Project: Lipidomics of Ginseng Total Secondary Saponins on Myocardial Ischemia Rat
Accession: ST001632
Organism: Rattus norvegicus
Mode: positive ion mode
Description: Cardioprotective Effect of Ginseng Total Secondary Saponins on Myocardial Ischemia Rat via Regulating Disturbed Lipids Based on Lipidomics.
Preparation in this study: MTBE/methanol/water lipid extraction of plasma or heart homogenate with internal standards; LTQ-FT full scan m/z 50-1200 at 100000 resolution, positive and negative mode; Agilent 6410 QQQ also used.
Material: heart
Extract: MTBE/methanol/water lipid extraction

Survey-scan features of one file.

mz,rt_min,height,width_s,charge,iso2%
688.586,13.16,1.0e5,5,-,-
662.571,13.19,2.2e6,5,1,9
667.526,13.19,2.5e5,5,1,-
610.184,13.19,1.3e5,5,1,-
683.500,13.19,1.2e5,8,-,-
645.545,13.19,7.6e4,7,-,-
790.631,13.21,1.2e5,5,-,-
946.718,13.22,7.3e4,5,-,-
816.647,13.24,2.1e5,7,1,-
892.678,13.24,7.0e4,5,-,-
612.556,13.24,5.8e4,5,-,-
520.509,13.24,5.2e4,4,-,-
787.700,13.25,1.9e4,6,-,-
813.683,13.27,2.2e6,8,1,13
638.571,13.27,3.3e5,6,1,-
406.842,13.27,5.8e4,6,-,-
643.527,13.27,5.3e4,5,-,-
787.668,13.28,2.2e6,5,1,12
842.663,13.28,9.3e4,6,1,-
809.650,13.28,8.2e4,7,1,-
868.679,13.28,7.1e4,5,1,-
839.699,13.30,4.4e4,5,-,-
813.730,13.30,1.6e4,5,-,-
835.666,13.31,9.7e4,7,1,-
648.628,13.31,5.8e4,11,-,-
924.270,13.31,5.0e4,4,-,-
576.571,13.31,4.6e4,5,-,-
792.553,13.31,1.8e4,11,-,-
594.582,13.33,1.9e5,5,1,-
664.586,13.33,4.0e4,5,-,-
646.613,13.34,2.5e5,5,1,-
628.603,13.34,5.4e4,4,-,-
789.620,13.34,3.0e4,10,-,-
620.597,13.36,1.6e5,5,-,-
648.592,13.36,3.4e4,5,-,-
782.568,13.36,3.0e4,18,-,-
960.734,13.37,3.8e4,5,-,-
690.602,13.39,5.5e4,5,-,-
815.704,13.39,2.8e4,4,-,-
789.685,13.42,2.7e4,5,-,-
636.628,13.45,1.9e4,10,-,-
801.683,13.46,1.2e6,5,1,13
823.665,13.46,1.2e5,5,1,-
827.699,13.46,1.1e5,5,1,-
680.582,13.46,6.8e4,5,-,-
792.595,13.46,6.3e4,25,-,-
706.597,13.46,3.8e4,4,-,-
809.621,13.46,2.4e4,38,-,-
608.597,13.48,3.7e4,5,-,-
701.493,13.48,2.3e4,14,-,-
620.561,13.50,1.0e5,6,1,-
625.516,13.50,1.8e4,9,-,-
814.577,13.51,2.9e4,12,-,-
744.592,13.53,5.4e5,5,1,18
727.565,13.53,8.3e4,5,1,-
749.547,13.53,6.8e4,5,1,-
765.521,13.53,4.4e4,5,-,-
974.750,13.54,1.1e5,5,1,-
634.613,13.54,1.0e5,6,1,-
894.694,13.54,4.1e4,4,-,-
640.587,13.56,3.0e4,7,-,-
842.666,13.57,2.1e4,5,-,-
650.644,13.59,4.6e4,6,-,-
684.202,13.60,1.6e5,5,1,21
870.694,13.60,7.3e4,5,1,-
815.699,13.62,2.1e6,6,1,13
837.681,13.62,2.1e5,6,1,-
841.715,13.62,6.7e4,7,1,-
407.850,13.63,5.6e4,5,2,-
760.585,13.63,1.5e4,9,-,-
604.602,13.66,3.7e4,5,-,-
648.628,13.68,2.8e5,8,1,-
622.613,13.68,1.8e5,5,1,-
630.618,13.68,6.5e4,7,1,-
644.594,13.68,3.6e4,5,-,-
670.610,13.69,7.3e4,7,1,-
844.680,13.71,8.1e4,6,1,-
999.290,13.72,1.8e4,7,-,-
682.597,13.74,3.7e4,5,-,-
708.613,13.77,2.9e4,5,-,-
680.514,13.78,2.8e4,16,-,-
622.576,13.80,1.8e5,6,1,-
829.715,13.80,1.7e5,6,1,10
643.505,13.80,6.0e4,5,-,-
627.532,13.80,4.9e4,5,-,-
851.697,13.80,2.5e4,5,-,-
782.568,13.80,1.1e4,12,-,-
848.631,13.83,2.6e4,6,-,-
618.618,13.85,3.4e4,8,1,-
636.628,13.86,1.5e5,7,1,-
658.610,13.86,3.2e4,7,1,-
662.644,13.86,3.0e4,7,-,-
849.635,13.86,2.3e4,8,-,-
846.693,13.89,1.7e4,5,-,-
872.710,13.91,2.3e4,4,-,-
403.232,13.91,1.2e4,4,-,-
792.552,13.94,9.3e3,4,-,-
817.610,14.01,2.6e5,10,1,-
863.666,14.01,1.4e5,7,1,-
812.653,14.03,7.4e6,7,1,16
795.628,14.03,5.7e5,7,1,17
406.327,14.03,2.3e5,5,2,-
650.644,14.03,2.0e5,7,-,-
833.584,14.03,1.5e5,10,1,-
651.648,14.03,1.4e5,7,-,-
814.576,14.03,8.5e4,10,-,-
840.686,14.03,8.3e4,8,1,-
813.606,14.03,7.3e4,4,-,-
701.493,14.03,6.5e4,11,-,-
813.594,14.03,2.8e4,7,-,-
632.633,14.07,4.0e4,8,-,-
857.549,14.07,2.5e4,5,-,-
758.221,14.09,7.2e4,5,-,-
819.616,14.09,4.1e4,11,-,-
815.580,14.09,3.0e4,23,-,-
664.659,14.20,4.1e4,7,1,-
702.497,14.20,1.9e4,6,-,-
768.553,14.24,9.8e3,15,-,-
927.661,14.24,8.7e3,13,-,-
441.188,14.27,1.0e4,12,-,-
533.526,14.35,2.0e4,7,-,-
764.676,14.38,1.5e4,8,-,-
918.753,14.38,1.2e4,14,-,-
425.215,14.41,1.8e4,30,-,-
790.692,14.41,1.3e4,8,-,-
817.711,14.41,1.0e4,8,-,-
816.706,14.41,1.0e4,13,-,-
630.618,14.46,1.8e4,9,1,-
944.769,14.48,2.0e4,18,-,-
842.722,14.48,1.4e4,8,-,-
678.674,14.48,1.1e4,7,-,-
899.709,14.48,9.6e3,6,-,-
894.754,14.49,5.2e4,7,1,16
868.738,14.49,2.3e4,8,1,-
413.266,14.49,9.9e3,21,-,-
927.660,14.51,8.8e3,10,-,-
964.900,14.52,4.5e4,8,1,17
403.233,14.57,1.7e4,19,-,-
945.773,14.60,1.2e4,6,-,-
810.625,14.60,1.1e4,14,-,-
696.537,14.60,1.0e4,23,-,-
786.600,14.60,9.9e3,26,-,-
931.728,14.63,2.2e4,6,-,-
880.717,14.65,8.2e5,9,1,23
885.672,14.65,9.3e4,7,1,-
863.691,14.65,6.4e4,7,1,32
901.646,14.65,5.6e4,8,1,-
909.752,14.65,2.5e4,7,-,-
440.358,14.65,1.8e4,7,-,-
970.786,14.68,9.0e3,16,-,-
908.748,14.69,2.6e4,9,-,-
894.754,14.73,4.3e4,7,-,-
832.239,14.73,3.1e4,6,-,-
920.769,14.77,1.3e5,8,1,-
792.707,14.77,6.8e4,7,1,-
810.600,14.77,2.4e4,11,-,-
786.601,14.77,2.2e4,6,-,-
946.785,14.79,5.6e4,9,-,-
766.691,14.82,2.0e4,8,-,-
844.738,14.83,1.9e5,9,1,15
818.723,14.83,8.9e4,11,1,-
947.789,14.83,4.0e4,12,-,-
891.683,14.83,2.4e4,8,-,-
896.769,14.85,6.2e5,7,1,19
870.754,14.85,3.5e5,7,1,16
901.725,14.85,4.2e4,7,-,-
599.503,14.85,1.9e4,6,-,-
917.699,14.86,4.7e4,7,1,-
876.713,14.86,2.0e4,5,-,-
870.717,14.88,1.2e4,5,-,-
893.772,14.89,6.2e4,7,1,-
972.802,14.91,2.0e4,15,-,-
690.617,14.95,2.2e4,3,-,-
949.804,14.97,3.5e4,8,-,-
809.621,14.97,3.3e4,6,-,-
880.717,14.97,1.2e4,8,-,-
782.567,14.99,1.6e4,5,-,-
811.603,15.03,1.3e4,12,-,-
858.754,15.05,3.4e4,7,1,-
832.738,15.05,1.6e4,8,-,-
973.805,15.05,1.4e4,16,-,-
884.770,15.06,1.9e4,8,1,-
917.699,15.09,2.4e4,9,1,-
943.714,15.09,1.6e4,9,-,-
974.816,15.09,1.6e4,13,-,-
922.785,15.11,1.2e5,14,1,22
902.728,15.11,1.2e4,8,-,-
780.707,15.12,1.1e4,6,-,-
927.739,15.15,1.3e4,9,-,-
782.568,15.15,1.3e4,6,-,-
927.656,15.17,1.4e4,6,-,-
975.818,15.20,1.2e4,4,-,-
948.801,15.22,4.3e4,12,1,-
851.709,15.25,3.9e4,13,-,-
794.723,15.25,3.7e4,12,1,-
867.683,15.25,2.6e4,5,-,-
846.754,15.26,5.2e5,9,1,16
820.738,15.26,2.4e5,8,1,16
877.725,15.26,8.0e4,12,1,-
809.622,15.26,3.7e4,7,-,-
696.537,15.26,2.0e4,6,-,-
815.582,15.26,2.0e4,5,-,-
872.769,15.28,1.3e6,10,1,17
893.699,15.28,7.3e4,12,1,-
898.747,15.29,3.8e4,8,-,-
898.719,15.31,1.8e4,9,-,-
898.785,15.34,1.0e6,10,1,18
449.393,15.34,3.0e4,7,2,-
899.750,15.34,2.7e4,10,-,-
872.711,15.34,1.3e4,8,-,-
792.572,15.34,1.1e4,8,-,-
919.715,15.35,5.6e4,7,1,-
903.740,15.35,5.6e4,13,1,-
906.259,15.43,2.2e4,7,-,-
950.817,15.47,5.0e4,8,1,-
834.754,15.49,3.3e4,9,1,-
701.493,15.49,1.9e4,22,-,-
782.722,15.51,1.6e4,6,-,-
886.785,15.52,4.0e4,11,1,-
860.770,15.54,5.7e4,10,1,-
930.759,15.54,1.4e4,10,-,-
924.801,15.58,1.4e5,17,1,15
935.819,15.58,5.0e4,8,1,23
940.775,15.58,1.4e4,7,-,-
946.733,15.58,1.1e4,14,-,-
786.600,15.58,9.8e3,10,-,-
929.756,15.60,1.9e4,11,-,-
938.818,15.60,1.1e4,5,-,-
808.738,15.61,1.9e4,10,-,-
403.233,15.63,1.0e4,8,-,-
976.832,15.68,1.2e4,12,-,-
869.698,15.74,4.2e4,10,1,-
853.725,15.75,5.4e4,16,1,-
905.680,15.77,2.2e4,12,-,-
848.769,15.78,8.8e5,9,1,17
822.754,15.78,1.6e5,10,1,-
895.714,15.78,8.0e4,16,1,-
437.392,15.78,3.7e4,7,-,-
796.738,15.78,3.4e4,13,-,-
424.385,15.78,1.7e4,10,-,-
874.749,15.80,5.1e4,10,-,-
900.762,15.80,4.2e4,10,-,-
874.723,15.81,2.5e4,6,-,-
874.840,15.81,1.8e4,6,-,-
879.741,15.83,9.4e4,15,1,-
874.785,15.84,1.7e6,10,1,20
900.800,15.84,1.3e6,10,1,18
792.595,15.84,1.2e5,20,-,-
905.756,15.84,7.3e4,14,1,-
680.515,15.84,4.6e4,18,-,-
901.765,15.84,2.9e4,7,-,-
450.400,15.84,2.9e4,5,-,-
900.849,15.87,1.0e4,11,-,-
927.660,15.92,1.5e4,15,-,-
921.730,15.93,5.1e4,16,-,-
696.537,15.96,1.6e4,12,-,-
926.816,15.98,5.4e4,20,-,-
952.833,16.00,3.4e4,9,1,-
947.746,16.06,8.9e3,13,-,-
862.785,16.10,5.7e4,12,1,20
888.801,16.12,5.8e4,11,1,-
836.769,16.12,2.8e4,11,-,-
810.753,16.12,1.7e4,8,-,-
914.816,16.12,1.5e4,7,1,-
810.625,16.12,1.1e4,12,-,-
927.820,16.13,3.8e4,27,1,-
425.215,16.21,9.9e3,7,-,-
794.601,16.21,9.4e3,14,-,-
702.496,16.24,1.3e4,10,-,-
980.277,16.34,2.2e4,9,-,-
882.760,16.37,4.4e4,16,-,-
855.741,16.38,5.3e4,12,1,-
928.832,16.38,4.9e4,14,-,-
905.824,16.38,3.3e4,13,-,-
824.770,16.40,1.2e5,11,1,-
898.733,16.40,3.4e4,16,-,-
871.715,16.40,2.8e4,14,1,-
876.842,16.40,1.5e4,8,-,-
850.785,16.41,6.0e5,12,1,20
881.756,16.41,9.2e4,14,-,-
793.599,16.41,3.7e4,37,-,-
876.855,16.41,1.0e4,7,-,-
876.764,16.43,4.0e4,9,1,-
438.400,16.43,2.9e4,10,2,-
924.749,16.43,2.8e4,16,-,-
876.740,16.43,1.2e4,8,-,-
902.900,16.43,9.4e3,6,-,-
929.835,16.44,3.0e4,13,-,-
826.776,16.44,2.0e4,10,-,-
850.750,16.44,1.5e4,11,-,-
876.800,16.46,1.2e6,12,1,-
902.816,16.46,7.9e5,12,1,18
679.511,16.46,9.3e4,80,1,-
897.730,16.46,6.2e4,17,-,-
907.772,16.46,5.4e4,14,1,-
923.745,16.47,4.9e4,16,-,-
857.745,16.49,1.4e4,5,-,-
872.718,16.50,1.2e4,9,-,-
954.848,16.58,1.4e4,7,-,-
890.816,16.72,3.6e4,11,1,-
864.801,16.72,2.8e4,10,1,-
916.832,16.74,1.3e4,8,1,-
838.785,16.80,1.5e4,10,-,-
425.214,16.80,1.3e4,14,-,-
912.837,16.85,1.1e4,6,-,-
927.662,17.04,1.4e4,17,-,-
852.801,17.05,1.3e5,11,1,-
906.838,17.05,6.5e4,11,-,-
814.577,17.05,5.7e4,37,1,-
930.848,17.05,4.7e4,9,1,-
883.772,17.05,4.2e4,13,-,-
403.233,17.05,2.3e4,6,-,-
702.496,17.05,1.9e4,6,-,-
878.816,17.07,3.7e5,10,1,19
904.832,17.07,3.3e5,11,-,-
857.832,17.07,4.5e4,11,1,-
909.788,17.07,3.6e4,11,1,-
925.761,17.07,3.3e4,13,-,-
899.746,17.07,3.2e4,14,1,-
857.756,17.07,1.5e4,11,1,-
696.537,17.07,1.2e4,19,-,-
452.416,17.07,8.8e3,6,-,-
905.679,17.08,1.0e4,15,-,-
878.780,17.10,1.2e4,11,1,-
905.836,17.11,2.0e5,11,-,-
884.775,17.11,3.5e4,11,-,-
854.807,17.11,2.2e4,10,-,-
926.765,17.13,2.3e4,11,-,-
429.240,17.31,9.1e3,7,-,-
862.822,17.33,8.3e3,12,-,-
892.832,17.38,1.3e4,13,-,-
918.847,17.38,9.0e3,11,-,-
893.835,17.46,8.3e3,11,-,-
413.266,17.63,1.3e4,60,-,-
429.240,17.66,1.2e4,14,-,-
927.777,17.78,1.2e4,10,-,-
911.803,17.78,1.1e4,6,-,-
906.848,17.79,8.4e4,11,1,18
880.832,17.79,5.2e4,10,1,20
932.864,17.79,2.3e4,13,1,-
958.880,17.81,1.2e4,11,-,-
403.233,17.98,1.5e4,17,-,-
927.661,18.16,8.3e3,10,-,-
934.879,18.52,9.1e3,15,-,-
701.493,18.54,4.4e4,107,-,-
1061.961,18.54,2.1e4,7,1,21
403.233,18.54,1.9e4,12,-,-
441.188,18.54,1.3e4,20,-,-
413.266,18.54,1.3e4,20,-,-
696.537,18.54,1.2e4,25,-,-
908.864,18.54,1.2e4,11,1,-
960.895,18.54,9.1e3,12,-,-
413.266,18.99,1.2e4,38,-,-
413.266,19.58,1.3e4,42,-,-
696.537,19.85,9.2e3,25,-,-
429.240,20.03,1.2e4,27,-,-
702.496,20.71,1.0e4,19,-,-
403.232,21.05,9.5e3,16,-,-
429.240,21.24,1.5e4,31,-,-
425.215,21.27,2.4e4,54,-,-
702.496,21.27,1.1e4,13,-,-
403.232,21.61,1.0e4,21,-,-
696.537,22.26,8.5e3,14,-,-
403.232,22.29,1.1e4,13,-,-
702.496,22.49,9.3e3,13,-,-
696.537,22.71,9.6e3,9,-,-
